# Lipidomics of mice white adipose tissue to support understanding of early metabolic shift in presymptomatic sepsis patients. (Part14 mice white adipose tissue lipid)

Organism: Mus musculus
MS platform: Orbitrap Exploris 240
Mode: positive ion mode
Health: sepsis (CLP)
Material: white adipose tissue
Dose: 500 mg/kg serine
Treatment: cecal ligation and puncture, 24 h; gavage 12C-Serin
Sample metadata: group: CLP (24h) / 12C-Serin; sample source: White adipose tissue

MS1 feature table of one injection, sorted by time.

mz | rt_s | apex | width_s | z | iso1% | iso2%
923.765 | 914 | 3.6e5 | 5 | 1 | 58 | -
750.661 | 914 | 2.2e5 | 5 | 1 | 59 | -
1467.006 | 915 | 1.4e6 | 4 | 1 | 82 | 39
882.756 | 915 | 3.4e5 | 6 | 1 | 60 | -
1471.960 | 915 | 3.1e5 | 5 | 1 | 97 | 45
840.708 | 915 | 1.4e6 | 8 | 1 | 66 | -
776.676 | 915 | 2.7e5 | 6 | 1 | 61 | -
842.246 | 916 | 7.8e5 | 3 | 2 | 76 | -
845.663 | 916 | 7.1e5 | 7 | 1 | 56 | 21
841.246 | 916 | 3.9e5 | 3 | 2 | 121 | -
916.739 | 916 | 2.7e5 | 5 | 1 | 70 | -
802.690 | 917 | 2.8e5 | 7 | 1 | 59 | -
1452.460 | 918 | 7.3e5 | 3 | 1 | 114 | 109
1439.458 | 918 | 5.5e5 | 3 | 1 | 94 | 82
866.779 | 918 | 4.6e5 | 5 | 1 | 58 | -
1438.456 | 918 | 3.8e5 | 4 | - | - | -
871.737 | 918 | 3.5e5 | 4 | 1 | 58 | -
906.853 | 918 | 2.3e5 | 6 | 1 | 49 | -
1156.402 | 919 | 2.3e6 | 3 | 1 | 112 | -
1451.456 | 919 | 3.3e5 | 3 | - | - | -
1212.465 | 919 | 2.3e5 | 3 | 1 | 112 | -
871.680 | 919 | 1.7e6 | 4 | 1 | 63 | 18
887.653 | 919 | 1.2e6 | 4 | 1 | 62 | 28
922.787 | 919 | 9.6e5 | 5 | 1 | 67 | 29
892.795 | 919 | 7.6e5 | 6 | 1 | 56 | 26
897.751 | 919 | 6.5e5 | 5 | 1 | 53 | 15
908.771 | 919 | 6.2e5 | 4 | 1 | 57 | -
828.707 | 919 | 3.7e5 | 6 | 1 | 47 | -
913.726 | 919 | 2.0e5 | 5 | 1 | 60 | -
717.601 | 921 | 2.1e5 | 6 | 1 | 50 | -
712.645 | 921 | 4.4e5 | 9 | 1 | 54 | 15
1427.370 | 921 | 3.4e5 | 4 | 1 | 119 | 98
768.708 | 921 | 2.7e5 | 6 | 1 | 52 | -
1426.369 | 921 | 2.3e5 | 3 | - | - | -
948.802 | 922 | 2.2e6 | 4 | 1 | 67 | 24
913.669 | 922 | 2.2e6 | 5 | 1 | 68 | 27
934.787 | 922 | 1.1e6 | 4 | 1 | 67 | 25
920.771 | 922 | 7.4e5 | 5 | 1 | 74 | -
738.661 | 922 | 6.5e5 | 5 | 1 | 42 | 23
1027.783 | 922 | 4.5e5 | 3 | 2 | 125 | -
794.723 | 922 | 3.4e5 | 5 | 1 | 59 | -
743.616 | 922 | 3.1e5 | 5 | 1 | 42 | -
1027.282 | 922 | 2.1e5 | 3 | - | - | -
854.723 | 923 | 4.1e5 | 5 | 1 | 63 | -
859.679 | 923 | 2.3e5 | 5 | 1 | 68 | -
875.653 | 923 | 2.2e5 | 7 | 1 | 68 | -
942.754 | 924 | 2.6e5 | 5 | 1 | 68 | -
764.676 | 925 | 2.5e6 | 5 | 1 | 54 | 16
769.632 | 925 | 1.2e6 | 5 | 1 | 51 | 15
820.739 | 925 | 9.8e5 | 5 | 1 | 57 | 20
785.606 | 925 | 6.6e5 | 5 | 1 | 50 | 24
806.723 | 925 | 4.8e5 | 5 | 1 | 53 | -
795.647 | 926 | 2.7e6 | 5 | 1 | 51 | 15
846.754 | 926 | 1.7e6 | 6 | 1 | 57 | 19
811.622 | 926 | 1.5e6 | 5 | 1 | 53 | 19
832.739 | 926 | 9.9e5 | 5 | 1 | 61 | 17
1366.404 | 926 | 5.9e5 | 3 | 1 | 133 | -
878.256 | 927 | 1.2e6 | 3 | 2 | 157 | -
1128.316 | 927 | 8.2e5 | 4 | 1 | 101 | 103
1113.376 | 928 | 3.4e5 | 3 | 1 | 104 | 62
1112.375 | 928 | 3.0e5 | 3 | - | - | -
1469.022 | 929 | 4.6e5 | 5 | 1 | 91 | 45
858.755 | 930 | 2.1e6 | 5 | 1 | 66 | 19
648.738 | 930 | 3.2e5 | 4 | 1 | 45 | -
1064.792 | 931 | 4.7e5 | 4 | 2 | 126 | -
947.788 | 932 | 2.6e5 | 4 | - | - | -
918.756 | 933 | 2.5e6 | 9 | 1 | 71 | -
1230.420 | 933 | 1.7e6 | 3 | 1 | 107 | 101
923.711 | 933 | 1.1e6 | 4 | 1 | 72 | 22
974.817 | 933 | 9.0e5 | 4 | 1 | 72 | 23
939.684 | 933 | 8.2e5 | 4 | 1 | 72 | -
960.802 | 933 | 4.2e5 | 5 | 1 | 79 | -
883.752 | 933 | 3.3e5 | 6 | - | - | -
1286.483 | 933 | 3.3e5 | 3 | 1 | 88 | 87
1273.447 | 933 | 2.2e5 | 3 | - | - | -
778.691 | 935 | 4.5e5 | 6 | 1 | 52 | -
909.768 | 936 | 4.5e5 | 7 | - | - | -
931.653 | 936 | 2.0e5 | 3 | 1 | 88 | -
915.265 | 936 | 2.2e6 | 3 | - | - | -
919.262 | 936 | 6.9e5 | 3 | - | - | -
941.686 | 936 | 3.7e5 | 7 | 1 | 72 | -
882.754 | 936 | 3.6e5 | 5 | - | - | -
958.672 | 936 | 3.0e5 | 7 | - | - | -
809.663 | 936 | 2.3e5 | 7 | 1 | 55 | -
1440.420 | 938 | 3.4e5 | 3 | 1 | 136 | -
804.707 | 938 | 8.7e5 | 6 | 1 | 55 | 36
203.086 | 938 | 5.0e5 | 7 | - | - | -
804.489 | 938 | 3.7e5 | 10 | - | - | -
1068.348 | 938 | 2.8e5 | 5 | 1 | 88 | 74
616.463 | 938 | 2.7e5 | 12 | - | - | -
934.881 | 938 | 2.0e5 | 7 | - | - | -
202.078 | 939 | 2.5e6 | 7 | 1 | 14 | -
978.850 | 939 | 7.6e5 | 4 | 1 | 74 | 20
908.770 | 939 | 6.1e5 | 4 | - | - | -
935.780 | 939 | 5.4e5 | 5 | - | - | -
984.686 | 939 | 3.1e5 | 3 | - | - | -
957.669 | 939 | 3.1e5 | 4 | - | - | -
1101.302 | 939 | 2.6e5 | 3 | 2 | 132 | -
959.673 | 939 | 2.6e5 | 7 | - | - | -
964.833 | 940 | 8.5e5 | 4 | 1 | 59 | 29
967.699 | 940 | 5.6e5 | 4 | 1 | 44 | -
972.800 | 940 | 2.8e5 | 3 | - | - | -
1259.398 | 940 | 2.4e5 | 4 | 1 | 105 | -
830.723 | 940 | 1.9e6 | 7 | 1 | 64 | 22
944.771 | 940 | 1.8e6 | 4 | 1 | 73 | 32
1203.333 | 940 | 6.9e5 | 4 | 1 | 111 | 68
1202.333 | 940 | 5.2e5 | 4 | - | - | -
986.818 | 940 | 2.8e5 | 5 | - | - | -
835.678 | 941 | 6.2e5 | 7 | 1 | 62 | 20
949.727 | 941 | 6.0e5 | 4 | - | - | -
965.699 | 941 | 5.0e5 | 4 | 1 | 75 | -
851.653 | 941 | 4.1e5 | 5 | 1 | 55 | -
1000.834 | 941 | 4.0e5 | 4 | 1 | 76 | -
1187.394 | 942 | 2.6e5 | 3 | 1 | 88 | 78
1471.036 | 942 | 2.1e5 | 5 | 1 | 86 | -
861.695 | 942 | 9.1e5 | 7 | 1 | 65 | 20
877.668 | 942 | 5.8e5 | 7 | 1 | 61 | 26
787.622 | 944 | 4.5e5 | 5 | 1 | 52 | -
745.629 | 944 | 2.5e5 | 4 | - | - | -
952.274 | 945 | 2.5e6 | 3 | 2 | 164 | -
766.692 | 945 | 2.3e6 | 4 | 1 | 51 | 16
1304.439 | 945 | 1.1e6 | 3 | 1 | 121 | -
822.752 | 945 | 1.1e6 | 5 | 1 | 56 | 15
771.647 | 945 | 9.6e5 | 4 | 1 | 38 | -
740.676 | 945 | 5.8e5 | 7 | 1 | 46 | -
808.738 | 945 | 4.3e5 | 5 | 1 | 68 | -
796.740 | 945 | 2.9e5 | 7 | 1 | 60 | -
1361.504 | 945 | 2.5e5 | 3 | 1 | 104 | -
856.739 | 946 | 2.2e6 | 9 | 1 | 60 | -
813.637 | 946 | 1.8e6 | 5 | 1 | 54 | 21
887.710 | 946 | 8.6e5 | 4 | 1 | 65 | 22
903.684 | 946 | 5.4e5 | 4 | 1 | 64 | -
882.754 | 946 | 2.5e6 | 4 | 1 | 62 | -
939.820 | 946 | 6.0e5 | 5 | - | - | -
1141.810 | 946 | 2.2e5 | 4 | - | - | -
834.754 | 947 | 2.3e6 | 5 | 1 | 58 | 24
1139.311 | 947 | 5.1e5 | 3 | 2 | 97 | -
941.699 | 948 | 9.5e5 | 5 | 1 | 81 | -
752.562 | 948 | 2.8e5 | 4 | - | - | -
951.741 | 948 | 2.2e5 | 3 | - | - | -
810.603 | 948 | 2.2e5 | 6 | - | - | -
925.725 | 948 | 1.7e6 | 5 | 1 | 65 | 20
946.785 | 948 | 1.6e6 | 5 | - | - | -
858.751 | 948 | 6.0e5 | 14 | - | - | -
859.754 | 948 | 5.7e5 | 7 | - | - | -
1002.847 | 948 | 4.2e5 | 3 | - | - | -
908.656 | 948 | 4.1e5 | 3 | - | - | -
214.089 | 948 | 2.0e5 | 4 | - | - | -
976.832 | 949 | 1.9e6 | 5 | 1 | 93 | 35
948.799 | 949 | 1.3e6 | 5 | 1 | 53 | -
962.818 | 949 | 1.2e6 | 5 | 1 | 77 | 36
670.240 | 949 | 3.0e5 | 3 | - | - | -
759.569 | 949 | 2.1e5 | 4 | - | - | -
907.654 | 950 | 4.0e5 | 3 | - | - | -
911.664 | 950 | 3.6e5 | 3 | - | - | -
916.821 | 950 | 4.7e5 | 4 | - | - | -
512.415 | 950 | 4.4e5 | 4 | - | - | -
934.673 | 951 | 6.0e5 | 5 | - | - | -
884.769 | 952 | 1.6e6 | 3 | - | - | -
885.769 | 952 | 1.5e6 | 7 | - | - | -
943.697 | 952 | 1.1e6 | 5 | 1 | 66 | -
960.687 | 952 | 7.2e5 | 9 | - | - | -
227.451 | 952 | 5.1e5 | 9 | - | - | -
933.667 | 952 | 4.4e5 | 3 | - | - | -
911.784 | 952 | 1.4e6 | 7 | - | - | -
217.692 | 952 | 7.2e5 | 6 | - | - | -
573.488 | 952 | 6.9e5 | 3 | - | - | -
217.942 | 952 | 5.4e5 | 3 | - | - | -
482.405 | 952 | 4.6e5 | 29 | - | - | -
1278.353 | 953 | 7.6e5 | 3 | - | - | -
989.282 | 954 | 2.3e6 | 3 | 2 | 144 | -
424.364 | 954 | 3.9e5 | 9 | - | - | -
897.864 | 954 | 2.2e6 | 4 | - | - | -
969.714 | 954 | 1.3e6 | 5 | - | - | -
300.145 | 954 | 6.1e5 | 129 | - | - | -
937.796 | 955 | 1.9e6 | 5 | - | - | -
910.786 | 955 | 1.6e6 | 5 | - | - | -
599.504 | 955 | 1.1e6 | 5 | - | - | -
224.196 | 955 | 1.1e6 | 4 | - | - | -
224.447 | 955 | 7.1e5 | 3 | - | - | -
304.300 | 955 | 6.2e5 | 4 | - | - | -
242.121 | 955 | 4.2e5 | 9 | - | - | -
432.280 | 955 | 3.8e5 | 10 | - | - | -
203.086 | 956 | 1.9e6 | 8 | - | - | -
228.105 | 956 | 6.3e5 | 10 | - | - | -
986.700 | 956 | 5.2e5 | 5 | - | - | -
570.458 | 956 | 4.8e5 | 15 | - | - | -
1379.459 | 956 | 1.4e6 | 2 | 1 | 80 | -
1378.457 | 956 | 1.0e6 | 3 | - | - | -
970.715 | 956 | 9.6e5 | 5 | - | - | -
879.744 | 956 | 5.1e5 | 2 | - | - | -
806.723 | 957 | 2.7e6 | 5 | 1 | 56 | -
743.678 | 957 | 1.1e6 | 10 | - | - | -
683.601 | 958 | 1.4e6 | 9 | 1 | 58 | -
862.783 | 958 | 1.0e6 | 7 | 1 | 54 | -
1002.850 | 958 | 7.5e5 | 3 | 1 | 81 | -
951.742 | 958 | 6.2e5 | 3 | - | - | -
942.703 | 958 | 4.2e5 | 3 | - | - | -
963.817 | 958 | 4.1e5 | 3 | - | - | -
894.690 | 958 | 3.5e5 | 3 | - | - | -
925.728 | 958 | 5.4e5 | 3 | - | - | -
941.700 | 958 | 4.3e5 | 3 | - | - | -
962.818 | 958 | 4.2e5 | 3 | - | - | -
988.833 | 958 | 3.9e5 | 3 | - | - | -
968.717 | 958 | 3.0e5 | 3 | - | - | -
837.694 | 959 | 2.1e6 | 4 | 1 | 61 | 19
742.675 | 959 | 1.9e6 | 10 | - | - | -
853.668 | 959 | 1.0e6 | 4 | 1 | 57 | 24
863.270 | 959 | 2.2e5 | 3 | - | - | -
721.553 | 960 | 7.4e5 | 7 | 1 | 46 | -
371.241 | 960 | 2.1e5 | 7 | - | - | -
879.684 | 961 | 2.7e6 | 5 | 1 | 56 | 22
1026.293 | 961 | 1.5e6 | 3 | 2 | 190 | -
283.175 | 961 | 2.2e5 | 9 | - | - | -
728.659 | 962 | 1.8e6 | 9 | 1 | 50 | 12
1213.829 | 962 | 2.6e5 | 3 | 2 | 116 | -
905.699 | 962 | 2.4e6 | 4 | 1 | 62 | 25
288.922 | 964 | 5.0e5 | 8 | - | - | -
1351.373 | 964 | 4.6e5 | 3 | 1 | 91 | 76
815.653 | 964 | 8.8e5 | 3 | 1 | 61 | -
1004.864 | 964 | 5.3e5 | 3 | - | - | -
953.760 | 964 | 4.6e5 | 5 | 1 | 70 | -
969.731 | 964 | 4.1e5 | 4 | - | - | -
990.849 | 964 | 3.8e5 | 4 | - | - | -
1350.369 | 964 | 2.8e5 | 3 | - | - | -
781.579 | 964 | 2.8e5 | 5 | - | - | -
927.741 | 965 | 2.8e6 | 4 | 1 | 66 | 23
799.678 | 965 | 2.4e6 | 4 | 1 | 54 | 16
950.814 | 965 | 2.2e6 | 4 | 1 | 42 | -
964.833 | 965 | 2.0e6 | 4 | 1 | 70 | 37
836.771 | 965 | 1.8e6 | 4 | 1 | 59 | 20
943.715 | 965 | 1.8e6 | 4 | 1 | 65 | -
824.762 | 965 | 8.9e5 | 4 | 1 | 55 | -
810.755 | 965 | 2.5e5 | 3 | - | - | -
948.802 | 966 | 2.3e6 | 7 | 1 | 78 | -
910.786 | 966 | 1.3e6 | 5 | 1 | 66 | -
768.708 | 966 | 1.2e6 | 4 | - | - | -
1454.477 | 967 | 7.7e5 | 3 | - | - | -
211.692 | 968 | 8.0e5 | 3 | - | - | -
1065.301 | 968 | 2.3e6 | 3 | - | - | -
1063.803 | 968 | 2.1e6 | 3 | 1 | 96 | -
1066.801 | 968 | 1.0e6 | 4 | - | - | -
945.716 | 969 | 1.5e6 | 6 | - | - | -
389.397 | 969 | 9.2e5 | 61 | - | - | -
700.598 | 969 | 8.9e5 | 9 | - | - | -
575.504 | 970 | 2.1e6 | 6 | - | - | -
218.446 | 970 | 1.3e6 | 5 | - | - | -
601.519 | 971 | 2.1e6 | 5 | - | - | -
218.196 | 971 | 1.4e6 | 6 | - | - | -
218.189 | 971 | 1.4e6 | 5 | - | - | -
227.453 | 971 | 1.1e6 | 5 | - | - | -
224.950 | 971 | 1.1e6 | 3 | - | - | -
227.449 | 971 | 1.0e6 | 7 | - | - | -
238.099 | 971 | 6.6e5 | 48 | - | - | -
912.800 | 971 | 2.1e6 | 6 | - | - | -
599.504 | 971 | 2.0e6 | 3 | - | - | -
224.693 | 971 | 1.4e6 | 3 | - | - | -
224.700 | 972 | 1.5e6 | 4 | - | - | -
881.758 | 972 | 1.2e6 | 3 | - | - | -
897.775 | 973 | 2.6e6 | 3 | - | - | -
978.850 | 974 | 8.9e5 | 3 | 1 | 71 | -
896.709 | 974 | 4.7e5 | 3 | - | - | -
304.300 | 974 | 4.6e5 | 11 | - | - | -
962.702 | 974 | 4.4e5 | 3 | - | - | -
808.740 | 975 | 2.3e6 | 4 | - | - | -
966.847 | 975 | 2.0e6 | 4 | 1 | 61 | -
953.835 | 975 | 1.2e6 | 4 | - | - | -
810.748 | 975 | 3.4e5 | 3 | - | - | -
929.757 | 975 | 2.6e6 | 4 | 1 | 66 | 25
945.731 | 975 | 1.5e6 | 3 | 1 | 63 | -
864.799 | 975 | 9.1e5 | 5 | 1 | 51 | -
1100.312 | 975 | 7.8e5 | 3 | 2 | 207 | -
738.550 | 975 | 5.3e5 | 11 | - | - | -
813.694 | 975 | 5.3e5 | 3 | 1 | 57 | -
838.785 | 975 | 3.1e5 | 5 | - | - | -
556.442 | 975 | 2.6e5 | 8 | - | - | -
368.425 | 975 | 2.4e5 | 8 | - | - | -
742.674 | 975 | 2.1e5 | 5 | - | - | -
936.790 | 976 | 4.8e5 | 3 | 2 | 95 | -
936.289 | 976 | 2.2e5 | 3 | - | - | -
876.801 | 977 | 1.9e6 | 5 | 1 | 54 | -
855.684 | 977 | 1.3e6 | 5 | 1 | 62 | 27
722.528 | 977 | 4.1e5 | 10 | - | - | -
473.377 | 977 | 2.0e5 | 7 | - | - | -
950.705 | 977 | 2.1e5 | 3 | 1 | 60 | -
616.463 | 978 | 2.2e5 | 9 | - | - | -
907.715 | 979 | 2.9e6 | 5 | 1 | 66 | 26
950.817 | 979 | 1.1e6 | 7 | 1 | 66 | -
614.484 | 979 | 2.0e5 | 9 | - | - | -
1006.879 | 979 | 4.4e5 | 5 | 1 | 69 | 31
295.957 | 979 | 3.3e5 | 9 | - | - | -
933.730 | 980 | 5.9e5 | 4 | 1 | 58 | 27
955.774 | 980 | 3.5e5 | 5 | 1 | 71 | -
971.746 | 980 | 2.6e5 | 4 | 1 | 54 | -
912.801 | 981 | 2.8e6 | 5 | 1 | 69 | -
968.863 | 981 | 1.4e6 | 5 | 1 | 68 | -
917.758 | 981 | 1.0e6 | 4 | 1 | 71 | 17
721.579 | 981 | 3.3e5 | 9 | 1 | 42 | -
288.922 | 981 | 4.6e5 | 10 | - | - | -
226.952 | 981 | 2.9e5 | 9 | - | - | -
705.583 | 981 | 2.8e5 | 7 | 1 | 39 | -
843.684 | 983 | 1.6e6 | 3 | 1 | 58 | -
1137.821 | 983 | 1.1e6 | 3 | 2 | 138 | -
548.504 | 983 | 2.2e5 | 9 | - | - | -
445.120 | 983 | 2.0e5 | 8 | - | - | -
829.798 | 983 | 1.1e6 | 3 | 1 | 44 | -
764.572 | 983 | 2.8e5 | 10 | - | - | -
796.739 | 985 | 2.4e6 | 5 | 1 | 45 | -
919.845 | 985 | 2.6e6 | 6 | - | - | -
882.749 | 985 | 8.9e5 | 3 | - | - | -
575.503 | 986 | 2.2e6 | 5 | 1 | 51 | -
889.800 | 986 | 1.9e6 | 6 | - | - | -
577.519 | 986 | 1.4e6 | 4 | - | - | -
663.454 | 986 | 1.2e6 | 20 | - | - | -
218.950 | 986 | 1.2e6 | 4 | - | - | -
970.877 | 987 | 2.4e6 | 6 | 1 | 78 | -
901.714 | 987 | 2.2e6 | 5 | - | - | -
601.519 | 987 | 2.0e6 | 5 | - | - | -
602.522 | 987 | 1.3e6 | 3 | - | - | -
228.105 | 987 | 1.0e6 | 6 | - | - | -
218.700 | 987 | 1.4e6 | 5 | - | - | -
225.203 | 987 | 1.3e6 | 4 | - | - | -
225.197 | 987 | 1.1e6 | 4 | - | - | -
225.454 | 987 | 7.4e5 | 3 | - | - | -
1175.335 | 989 | 1.3e6 | 3 | - | - | -
1177.332 | 989 | 5.8e5 | 3 | - | - | -
931.774 | 990 | 2.3e6 | 3 | 1 | 60 | 21
968.865 | 990 | 2.1e6 | 3 | 1 | 54 | -
954.846 | 990 | 1.4e6 | 5 | 1 | 80 | -
811.759 | 990 | 5.5e5 | 7 | - | - | -
680.480 | 990 | 4.8e5 | 31 | - | - | -
953.836 | 990 | 4.4e5 | 5 | - | - | -
952.832 | 991 | 4.3e5 | 7 | - | - | -
949.751 | 991 | 3.5e5 | 3 | - | - | -
1010.809 | 991 | 3.2e5 | 3 | 2 | 121 | -
473.377 | 991 | 2.4e5 | 11 | - | - | -
757.692 | 991 | 2.1e5 | 9 | - | - | -
288.922 | 992 | 4.6e5 | 128 | - | - | -
866.817 | 993 | 5.6e5 | 7 | 1 | 55 | -
781.582 | 993 | 2.0e5 | 5 | - | - | -
919.852 | 993 | 2.9e6 | 5 | 1 | 35 | 9
836.770 | 993 | 2.9e6 | 5 | 1 | 61 | 20
841.726 | 993 | 1.3e6 | 4 | 1 | 53 | 18
893.836 | 993 | 1.1e6 | 4 | 1 | 31 | -
878.817 | 993 | 6.7e5 | 4 | - | - | -
857.699 | 993 | 5.6e5 | 4 | 1 | 53 | 20
883.715 | 994 | 1.8e6 | 5 | 1 | 64 | 21
815.710 | 994 | 3.3e5 | 6 | 1 | 59 | -
705.582 | 994 | 2.4e5 | 9 | - | - | -
946.872 | 995 | 1.1e6 | 6 | 1 | 27 | -
1211.839 | 995 | 3.9e5 | 3 | 2 | 158 | -
721.579 | 995 | 3.6e5 | 10 | - | - | -
371.241 | 995 | 2.6e5 | 9 | - | - | -
909.731 | 995 | 2.0e6 | 5 | 1 | 66 | 25
970.880 | 995 | 1.4e6 | 5 | 1 | 70 | -
919.773 | 996 | 1.3e6 | 5 | 1 | 66 | 19
935.746 | 996 | 7.1e5 | 5 | 1 | 68 | 34
773.688 | 1001 | 8.3e5 | 215 | - | - | -
1250.848 | 1001 | 8.0e5 | 2 | - | - | -
722.528 | 1001 | 3.1e5 | 248 | - | - | -
871.715 | 1001 | 1.9e6 | 5 | 1 | 50 | 21
917.830 | 1001 | 1.0e6 | 5 | - | - | -
738.550 | 1001 | 7.2e5 | 38 | - | - | -
756.690 | 1001 | 5.2e5 | 41 | - | - | -
526.432 | 1001 | 4.2e5 | 42 | - | - | -
578.522 | 1001 | 3.5e5 | 3 | - | - | -
438.379 | 1001 | 2.8e5 | 269 | - | - | -
603.534 | 1002 | 1.1e6 | 3 | - | - | -
203.086 | 1002 | 9.9e5 | 5 | - | - | -
910.781 | 1002 | 9.8e5 | 6 | - | - | -
966.733 | 1002 | 7.3e5 | 5 | 1 | 52 | -
482.405 | 1002 | 4.7e5 | 269 | - | - | -
939.713 | 1002 | 4.4e5 | 5 | - | - | -
570.458 | 1002 | 3.7e5 | 24 | - | - | -
219.203 | 1002 | 3.6e5 | 4 | - | - | -
227.449 | 1002 | 3.4e5 | 5 | - | - | -
468.390 | 1002 | 2.8e5 | 269 | - | - | -
219.454 | 1002 | 2.8e5 | 4 | - | - | -
600.468 | 1002 | 2.0e5 | 21 | - | - | -
866.817 | 1003 | 6.6e5 | 5 | - | - | -
976.765 | 1003 | 6.1e5 | 5 | - | - | -
975.758 | 1003 | 5.3e5 | 5 | - | - | -
664.457 | 1003 | 4.5e5 | 19 | - | - | -
796.744 | 1003 | 4.5e5 | 6 | - | - | -
940.714 | 1003 | 4.2e5 | 4 | - | - | -
528.411 | 1003 | 3.9e5 | 6 | - | - | -
225.707 | 1003 | 3.6e5 | 4 | - | - | -
616.463 | 1003 | 3.2e5 | 5 | - | - | -
723.535 | 1003 | 2.9e5 | 13 | - | - | -
225.958 | 1003 | 2.5e5 | 3 | - | - | -
972.894 | 1003 | 1.6e6 | 5 | 1 | 49 | -
577.519 | 1003 | 9.6e5 | 5 | - | - | -
700.631 | 1003 | 4.2e5 | 17 | - | - | -
829.725 | 1003 | 3.5e5 | 9 | - | - | -
396.332 | 1003 | 2.7e5 | 7 | - | - | -
684.202 | 1003 | 2.4e5 | 9 | - | - | -
716.437 | 1003 | 2.2e5 | 22 | - | - | -
394.353 | 1003 | 2.2e5 | 10 | - | - | -
970.880 | 1004 | 2.3e6 | 4 | 1 | 66 | -
957.868 | 1004 | 1.3e6 | 5 | - | - | -
